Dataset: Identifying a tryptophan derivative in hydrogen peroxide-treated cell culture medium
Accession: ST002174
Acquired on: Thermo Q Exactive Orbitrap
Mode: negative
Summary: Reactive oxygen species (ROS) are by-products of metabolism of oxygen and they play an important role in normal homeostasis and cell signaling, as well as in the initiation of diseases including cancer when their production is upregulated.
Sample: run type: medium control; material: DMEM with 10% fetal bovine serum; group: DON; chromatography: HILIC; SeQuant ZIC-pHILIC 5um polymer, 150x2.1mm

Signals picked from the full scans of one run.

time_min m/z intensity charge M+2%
0.66 263.1050 3.1e4 - -
0.66 229.1204 2.9e4 - -
0.66 192.0519 2.8e4 - -
0.68 203.0932 2.4e5 - -
0.68 211.0732 2.2e5 - -
0.68 156.0557 1.9e5 - -
0.68 93.0083 1.9e5 - -
0.68 174.0664 1.7e5 - -
0.68 169.0511 1.4e5 - -
0.68 117.0447 1.1e5 - -
0.68 207.0882 8.9e4 - -
0.68 215.1045 8.1e4 - -
0.68 232.0836 7.1e4 - -
0.68 143.0815 6.0e4 - -
0.68 160.0871 5.6e4 - -
0.68 188.0822 5.2e4 - -
0.68 195.0880 5.2e4 - -
0.68 199.0983 4.9e4 - -
0.68 202.1092 4.7e4 - -
0.68 230.0680 4.3e4 - -
0.68 186.0666 4.0e4 - -
0.71 89.0134 1.6e5 - -
0.71 224.0938 1.4e5 - -
0.71 282.1109 7.6e4 - -
0.71 172.0508 7.6e4 - -
0.71 144.0431 6.8e4 - -
0.71 254.1158 6.3e4 - -
0.71 217.0726 6.3e4 - -
0.71 141.0196 5.9e4 - -
0.71 235.0734 4.4e4 - -
0.71 213.0969 4.3e4 - -
0.71 293.1271 4.2e4 - -
0.71 305.1269 4.2e4 - -
0.71 239.0684 4.0e4 - -
0.71 276.1003 4.0e4 - -
0.71 216.0522 3.7e4 - -
0.71 97.0508 3.7e4 - -
0.71 149.0346 3.6e4 - -
0.71 309.1221 3.6e4 - -
0.71 227.0934 3.3e4 - -
0.71 247.0947 3.3e4 - -
0.71 231.0884 3.2e4 - -
0.71 240.1082 2.8e4 - -
0.73 291.1114 3.4e4 - -
0.75 142.0400 1.4e5 - -
0.75 67.0290 1.4e5 - -
0.75 265.1207 4.7e4 - -
0.75 118.0036 4.5e4 - -
0.75 294.1111 4.3e4 - -
0.75 236.0938 3.6e4 - -
0.75 205.0837 3.5e4 - -
0.75 260.1152 3.4e4 - -
0.75 161.0540 2.8e4 - -
0.78 107.0149 1.5e5 - -
0.78 178.0977 3.5e4 - -
0.78 93.0195 2.9e4 - -
0.78 145.0192 2.8e4 - -
0.80 209.0575 3.1e4 - -
0.84 184.9672 3.5e4 - -
0.84 207.1384 2.8e4 - -
0.84 192.0964 2.5e4 - -
0.86 243.0997 2.5e5 - -
0.86 164.0568 1.6e5 - -
0.86 134.0542 1.1e5 - -
0.86 264.1003 8.4e4 - -
0.86 105.0585 8.4e4 - -
0.86 91.0389 7.7e4 - -
0.86 93.0447 7.2e4 - -
0.86 147.0554 7.0e4 - -
0.86 246.0995 6.6e4 - -
0.86 245.1154 6.0e4 - -
0.86 268.0953 5.1e4 - -
0.86 208.0623 4.7e4 - -
0.86 280.1316 4.7e4 - -
0.86 286.0470 4.6e4 - -
0.86 238.1093 3.4e4 - -
0.86 170.9960 3.3e4 - -
0.86 116.9584 3.3e4 - -
0.86 290.1162 3.1e4 - -
0.86 182.0927 3.0e4 - -
0.86 227.1657 3.0e4 - -
0.86 273.1106 3.0e4 - -
0.86 336.8987 2.7e4 - -
0.86 248.1151 2.5e4 - -
0.86 905.0666 2.4e4 - -
0.89 107.0554 1.7e5 - -
0.95 203.0568 4.8e4 - -
0.95 220.9358 3.1e4 - -
0.95 137.0821 2.9e4 - -
0.97 206.0463 6.0e4 - -
0.97 265.0955 2.5e4 - -
0.99 245.0790 2.8e4 - -
0.99 102.0087 2.7e4 - -
1.02 107.0548 1.3e5 - -
1.02 137.0539 8.7e4 - -
1.02 266.1159 8.5e4 - -
1.02 222.0781 5.9e4 - -
1.02 258.1108 4.7e4 - -
1.02 203.0680 4.6e4 - -
1.02 96.0192 4.4e4 - -
1.02 118.0036 3.1e4 - -
1.02 77.0134 3.0e4 - -
1.02 150.0775 3.0e4 - -
1.02 87.0189 2.8e4 - -
1.04 188.0570 2.4e5 - -
1.04 173.0460 2.4e5 - -
1.04 201.0775 2.3e5 - -
1.04 135.0553 2.3e5 - -
1.04 196.0622 2.1e5 - -
1.04 255.0998 1.5e5 - -
1.04 241.0840 1.2e5 - -
1.04 176.0934 9.8e4 - -
1.04 205.0725 9.5e4 - -
1.04 149.0539 9.3e4 - -
1.04 231.0995 8.9e4 - -
1.04 115.0291 8.8e4 - -
1.04 240.1000 8.8e4 - -
1.04 192.0883 8.4e4 - -
1.04 214.1093 8.0e4 - -
1.04 132.0193 7.8e4 - -
1.04 173.0654 6.6e4 - -
1.04 131.0603 6.5e4 - -
1.04 227.0682 6.5e4 - -
1.04 226.1094 6.4e4 - -
1.04 241.1204 6.4e4 - -
1.04 125.0539 6.0e4 - -
1.04 176.0650 5.9e4 - -
1.04 253.0842 5.7e4 - -
1.04 244.1201 5.7e4 - -
1.04 217.1090 4.7e4 - -
1.04 145.0590 4.5e4 - -
1.04 129.0447 4.1e4 - -
1.04 280.0953 3.9e4 - -
1.04 221.1039 3.8e4 - -
1.04 232.1201 3.7e4 - -
1.04 256.1203 3.7e4 - -
1.04 159.0496 3.6e4 - -
1.04 103.0291 3.6e4 - -
1.04 132.0322 3.0e4 - -
1.06 188.0934 1.9e5 - -
1.06 187.0729 1.8e5 - -
1.06 176.0569 1.5e5 - -
1.06 140.0455 1.5e5 - -
1.06 69.0083 1.4e5 - -
1.06 164.0649 1.2e5 - -
1.06 172.0701 1.2e5 - -
1.06 149.0822 1.1e5 - -
1.06 206.0678 7.0e4 - -
1.06 185.0461 6.5e4 - -
1.06 105.9806 6.3e4 - -
1.06 119.0433 6.2e4 - -
1.06 178.0807 6.1e4 - -
1.06 106.0995 5.9e4 - -
1.06 185.0573 5.8e4 - -
1.06 249.0892 5.7e4 - -
1.06 135.0382 5.4e4 - -
1.06 110.0712 5.1e4 - -
1.06 85.0396 4.3e4 - -
1.06 206.1041 4.3e4 - -
1.06 109.0188 4.3e4 - -
1.06 190.0615 3.9e4 - -
1.06 122.0362 3.7e4 - -
1.06 242.1157 3.7e4 - -
1.06 283.1315 3.2e4 - -
1.06 211.0813 3.2e4 - -
1.06 175.0810 3.1e4 - -
1.06 153.0295 3.0e4 - -
1.06 292.1318 2.8e4 - -
1.06 229.0921 2.7e4 - -
1.08 104.0243 1.9e5 - -
1.08 181.0512 5.6e4 - -
1.08 254.1046 4.3e4 - -
1.08 125.0457 3.8e4 - -
1.08 212.0766 2.8e4 - -
1.12 298.9136 4.7e4 - -
1.12 281.1157 4.3e4 - -
1.12 260.1153 2.7e4 - -
1.15 144.9744 1.2e5 - -
1.15 320.8957 2.9e4 - -
1.15 267.1111 2.9e4 - -
1.19 231.0884 2.4e4 - -
1.21 118.0412 3.9e4 - -
1.21 163.0809 2.7e4 - -
1.26 113.0596 2.7e4 - -
1.26 271.0949 2.5e4 - -
1.28 124.0518 4.6e4 - -
1.30 108.0322 1.7e5 - -
1.30 83.0376 4.3e4 - -
1.30 188.0651 3.2e4 - -
1.30 144.0193 3.1e4 - -
1.30 125.8983 2.7e4 - -
1.30 308.1266 2.6e4 - -
1.30 204.0965 2.5e4 - -
1.30 154.9415 2.5e4 - -
1.32 159.0303 1.2e5 - -
1.32 105.9807 5.2e4 - -
1.32 174.0857 5.1e4 - -
1.32 224.0686 3.5e4 - -
1.32 205.0917 3.0e4 - -
1.32 209.0576 2.9e4 - -
